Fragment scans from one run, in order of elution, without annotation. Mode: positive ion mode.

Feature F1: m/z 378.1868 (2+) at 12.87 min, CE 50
msms = [(93.8245,10.0),(96.0443,10.2),(195.1989,7.5),(217.1185,72.5),(228.4177,100.0),(337.4162,8.3),(379.9098,8.5)]

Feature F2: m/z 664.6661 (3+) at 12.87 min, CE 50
msms = [(153.3488,16.6),(171.0763,32.4),(228.3587,22.8),(228.4173,100.0),(228.4906,17.3),(649.6711,49.0),(650.0037,60.3),(650.3417,41.0),(664.6682,25.7),(883.4263,17.1)]

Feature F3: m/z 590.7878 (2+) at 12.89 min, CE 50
msms = [(203.2845,8.0),(228.3976,47.6),(228.4302,100.0),(233.5554,7.7),(1006.5457,11.3)]

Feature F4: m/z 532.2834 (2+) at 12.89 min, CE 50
msms = [(112.0869,13.6),(133.1886,10.8),(168.4789,11.5),(180.3475,11.2),(228.4175,100.0),(235.0103,11.7),(532.2851,45.7),(626.5103,10.6),(835.6729,14.3)]

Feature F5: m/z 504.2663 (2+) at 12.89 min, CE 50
msms = [(110.5598,25.0),(129.1025,100.0),(130.0863,40.2),(171.3638,23.0),(228.3698,39.9),(228.4267,99.2),(262.1391,29.4),(318.1313,23.0),(532.5038,23.7)]

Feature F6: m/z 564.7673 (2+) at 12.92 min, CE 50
msms = [(164.1440,25.2),(165.7563,23.9),(181.3291,25.6),(183.4904,23.7),(184.6688,26.7),(187.1082,44.3),(228.4200,100.0),(361.1237,25.0),(439.1440,25.6),(786.3491,36.0)]

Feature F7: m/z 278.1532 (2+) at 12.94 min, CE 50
msms = [(74.2686,2.0),(84.0807,100.0),(129.1019,4.8),(130.0865,3.7),(147.1130,3.5),(228.4180,27.9),(228.4425,2.5),(261.1283,2.4)]

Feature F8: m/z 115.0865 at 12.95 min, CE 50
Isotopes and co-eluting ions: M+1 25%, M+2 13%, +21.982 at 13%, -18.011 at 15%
msms = [(70.0651,100.0),(97.0760,2.5),(115.0865,11.1)]

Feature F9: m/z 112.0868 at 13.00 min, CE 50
msms = [(56.0494,16.6),(70.0651,100.0),(84.0808,32.3),(95.0606,68.1),(112.0868,96.3)]

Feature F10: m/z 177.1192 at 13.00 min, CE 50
msms = [(60.0556,41.2),(61.0527,5.5),(70.0651,100.0),(71.0683,33.3),(72.0656,4.8),(72.0719,14.5),(117.0744,4.9),(118.0751,19.0),(132.1036,5.3),(160.0976,5.7)]

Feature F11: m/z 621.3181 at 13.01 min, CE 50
msms = [(73.3626,25.8),(108.5302,25.6),(141.2984,23.8),(148.6131,25.7),(228.4123,100.0),(307.0804,28.1),(458.0572,26.4),(521.2979,24.3)]

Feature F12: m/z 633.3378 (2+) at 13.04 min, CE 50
msms = [(143.1185,29.6),(197.1048,23.1),(208.9069,22.6),(216.5881,21.4),(228.0596,26.4),(228.4000,56.9),(228.4314,100.0),(405.2199,56.1),(633.3374,61.3),(886.4545,23.6)]

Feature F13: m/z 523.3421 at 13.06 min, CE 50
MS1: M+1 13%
msms = [(67.6307,15.6),(70.0650,35.1),(74.4703,16.8),(78.3287,13.8),(116.6341,18.8),(175.1189,100.0),(218.2817,17.6),(228.4262,50.9)]

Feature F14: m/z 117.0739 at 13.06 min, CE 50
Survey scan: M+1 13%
msms = [(70.0650,28.1),(71.0684,100.0),(72.0807,2.9),(117.0741,22.4)]

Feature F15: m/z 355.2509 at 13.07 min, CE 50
msms = [(53.0309,76.3),(86.5519,63.7),(93.5473,62.9),(128.8131,63.0),(143.4148,62.2),(161.5349,55.6),(170.3151,60.9),(216.4437,74.3),(228.4285,100.0),(293.8754,63.0)]

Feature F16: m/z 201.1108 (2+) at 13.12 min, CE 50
msms = [(60.0556,3.9),(70.0651,100.0),(84.0444,6.2),(102.0546,4.5),(116.0706,5.6),(175.1193,11.5),(228.4064,7.3),(228.4348,6.8),(304.1639,8.8),(314.7380,4.0)]

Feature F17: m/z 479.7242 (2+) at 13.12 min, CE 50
msms = [(106.0496,34.3),(228.4007,100.0),(228.4377,53.3),(228.4551,49.7),(243.5205,32.5),(274.6497,48.9),(282.8741,38.3),(305.1541,31.6),(316.1927,31.5),(834.9788,33.0)]

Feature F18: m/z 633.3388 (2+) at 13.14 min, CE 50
msms = [(135.5407,21.7),(201.5706,17.4),(228.4043,100.0),(228.4356,48.4),(347.9999,17.4),(376.5984,17.8),(405.2243,32.1),(405.7287,19.1),(633.3422,37.8)]

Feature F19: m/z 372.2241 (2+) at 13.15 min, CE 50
msms = [(84.0807,97.8),(101.1070,6.1),(127.0869,12.3),(129.1027,19.4),(159.5844,5.6),(187.1085,32.2),(228.4177,100.0),(244.1291,8.9),(372.2254,14.3),(407.7689,5.7)]

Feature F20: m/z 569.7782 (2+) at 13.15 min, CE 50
msms = [(127.0872,27.7),(150.2282,23.4),(155.0818,25.9),(171.0770,31.5),(220.4865,23.9),(228.4021,100.0),(228.4346,73.9),(372.2259,31.1),(458.1963,27.5),(628.2756,39.9)]

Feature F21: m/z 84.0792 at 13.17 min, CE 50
msms = [(42.0338,2.4),(52.0466,2.5),(56.0494,23.0),(84.0807,100.0)]

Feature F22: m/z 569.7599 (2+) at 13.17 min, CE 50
msms = [(127.0874,27.3),(143.0813,25.6),(228.4067,100.0),(228.4611,34.3),(228.5114,19.3),(474.1321,22.5),(895.3868,27.8),(979.1352,25.7)]

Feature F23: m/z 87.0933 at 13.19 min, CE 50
msms = [(41.0385,11.5),(42.0418,22.3),(70.0731,100.0)]

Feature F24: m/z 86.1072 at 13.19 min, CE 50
msms = [(41.0385,29.5),(69.0698,100.0)]

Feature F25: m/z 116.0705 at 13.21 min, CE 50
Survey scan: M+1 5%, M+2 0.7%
msms = [(70.0650,100.0),(116.0706,22.1)]

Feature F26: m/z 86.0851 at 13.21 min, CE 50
msms = [(41.0385,26.4),(69.0698,100.0)]

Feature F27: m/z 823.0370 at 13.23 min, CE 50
msms = [(89.8292,19.1),(135.7701,20.4),(137.3085,28.0),(138.6005,24.4),(228.4018,92.7),(228.4336,100.0),(623.2122,27.2)]

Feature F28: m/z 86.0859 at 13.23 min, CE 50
msms = [(41.0385,25.8),(69.0698,100.0)]

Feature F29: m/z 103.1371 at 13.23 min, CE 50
msms = [(69.0699,7.6),(86.0963,100.0)]

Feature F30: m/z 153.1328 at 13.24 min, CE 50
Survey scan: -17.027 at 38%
msms = [(59.0595,3.2),(89.0975,100.0),(136.1064,15.7),(153.1329,2.4)]

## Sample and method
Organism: Escherichia coli
Instrument: Thermo Orbitrap Exploris 240
Material: culture supernatant
Strain: clinical isolate
Time: 2 h
Dose: 4x MIC
Study: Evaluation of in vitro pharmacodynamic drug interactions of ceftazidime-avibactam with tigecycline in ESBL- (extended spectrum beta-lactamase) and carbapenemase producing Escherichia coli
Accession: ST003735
